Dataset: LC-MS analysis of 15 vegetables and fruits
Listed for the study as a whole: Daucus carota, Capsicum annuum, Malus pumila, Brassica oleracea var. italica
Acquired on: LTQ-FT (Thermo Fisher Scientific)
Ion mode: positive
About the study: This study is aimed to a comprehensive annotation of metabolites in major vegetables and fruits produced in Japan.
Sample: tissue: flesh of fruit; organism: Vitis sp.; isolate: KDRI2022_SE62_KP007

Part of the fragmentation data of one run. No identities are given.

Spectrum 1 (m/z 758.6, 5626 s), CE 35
> 311.2:41
> 351.3:73
> 475.5:41
> 488.3:45
> 496.5:81
> 643.3:66
> 670.0:47
> 678.5:42
> 697.8:78
> 722.6:63
> 739.2:47
> 740.3:40
> 741.5:100
> 758.5:65

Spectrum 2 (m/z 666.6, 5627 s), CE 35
> 318.3:17
> 329.5:16
> 399.2:11
> 403.3:13
> 521.1:14
> 530.6:10
> 555.2:14
> 569.4:15
> 593.7:14
> 607.6:15
> 609.4:33
> 631.6:14
> 639.9:11
> 649.4:100

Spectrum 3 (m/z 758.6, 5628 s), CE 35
> 255.3:25
> 372.4:35
> 502.7:45
> 544.4:31
> 588.6:26
> 641.5:39
> 680.0:28
> 697.4:27
> 700.6:27
> 712.6:25
> 722.8:100
> 729.5:29
> 730.7:27
> 740.2:60

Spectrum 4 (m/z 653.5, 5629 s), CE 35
> 265.0:4
> 311.1:3
> 323.1:4
> 373.1:3
> 383.3:5
> 387.3:3
> 403.4:9
> 443.6:6
> 471.1:3
> 593.5:4
> 599.7:3
> 617.5:4
> 634.9:14
> 635.7:100

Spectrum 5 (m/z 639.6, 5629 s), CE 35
> 369.3:19
> 371.2:20
> 387.3:19
> 389.3:69
> 390.4:21
> 407.1:22
> 510.2:16
> 573.0:31
> 604.6:18
> 611.7:38
> 612.7:37
> 621.4:32
> 622.5:100
> 623.6:15

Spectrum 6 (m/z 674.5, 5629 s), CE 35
> 235.2:22
> 320.2:38
> 325.3:23
> 411.3:21
> 441.4:50
> 484.2:36
> 486.2:26
> 530.2:24
> 614.7:38
> 615.4:48
> 619.9:35
> 628.2:57
> 656.4:100
> 657.2:44

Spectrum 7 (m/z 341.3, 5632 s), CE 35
> 106.9:3
> 120.9:3
> 134.9:3
> 143.0:3
> 149.1:3
> 156.9:3
> 169.0:3
> 173.0:9
> 183.1:3
> 211.1:2
> 247.4:4
> 295.0:3
> 305.2:6
> 323.3:100

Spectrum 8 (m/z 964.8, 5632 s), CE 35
> 313.2:48
> 318.9:64
> 369.3:33
> 481.4:49
> 514.1:48
> 519.6:25
> 550.5:62
> 634.3:23
> 683.6:44
> 748.5:28
> 832.8:42
> 834.6:44
> 904.1:69
> 945.8:100

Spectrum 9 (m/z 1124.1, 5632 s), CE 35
> 357.3:25
> 551.5:29
> 705.6:24
> 780.4:49
> 781.6:15
> 966.3:29
> 1024.8:40
> 1055.5:64
> 1081.6:100
> 1105.8:36

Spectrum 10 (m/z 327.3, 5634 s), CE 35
> 111.0:2
> 129.0:3
> 129.9:3
> 130.9:3
> 141.1:2
> 213.0:3
> 214.1:5
> 228.1:5
> 249.0:4
> 250.2:7
> 282.3:9
> 292.4:4
> 309.5:12
> 310.2:100

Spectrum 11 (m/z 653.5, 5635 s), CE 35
> 298.5:4
> 323.2:5
> 389.3:4
> 403.4:9
> 406.9:6
> 471.2:6
> 577.3:5
> 579.5:4
> 591.3:4
> 599.7:7
> 607.1:9
> 617.6:3
> 635.5:100
> 636.2:4

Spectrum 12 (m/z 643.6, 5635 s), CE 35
> 336.6:31
> 359.8:32
> 411.3:29
> 439.0:49
> 494.7:61
> 509.4:29
> 523.3:40
> 546.5:53
> 559.0:33
> 573.4:43
> 577.3:41
> 598.7:32
> 626.3:75
> 627.2:100
